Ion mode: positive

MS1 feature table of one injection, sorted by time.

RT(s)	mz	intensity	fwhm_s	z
429	126.963	1.2e1	9	-
429	149.931	1.0e1	10	-
429	882.419	4.1e0	6	-
430	293.878	1.2e1	11	-
430	111.519	9.1e0	11	-
431	181.930	9.1e0	9	-
431	156.965	8.6e0	7	-
431	444.772	3.0e0	12	-
432	116.970	1.3e1	7	-
432	159.963	1.3e1	11	-
433	178.993	1.6e1	7	-
433	110.977	1.1e1	11	-
433	118.961	1.0e1	10	-
433	295.887	6.1e0	13	-
433	436.764	5.1e0	7	-
434	100.958	1.9e1	14	-
434	119.961	1.6e1	33	-
435	243.889	1.7e1	8	-
435	223.990	9.1e0	17	-
435	171.146	5.1e0	14	-
436	188.929	5.1e0	8	-
437	157.998	1.4e1	6	-
437	256.851	4.1e0	8	-
438	245.877	1.4e1	10	-
439	126.967	1.4e1	11	-
440	130.967	2.1e1	23	-
440	145.929	1.9e1	13	-
440	135.968	1.7e1	11	-
440	297.087	1.4e1	17	-
440	435.113	1.1e1	8	-
440	183.924	9.1e0	11	-
440	882.377	5.1e0	5	-
441	112.517	6.1e0	6	-
442	161.969	8.1e0	23	-
442	109.515	5.1e0	7	-
443	322.994	2.1e1	5	-
443	181.925	1.5e1	5	-
443	146.958	6.1e0	10	-
444	236.938	1.1e1	10	-
444	165.980	1.0e1	8	-
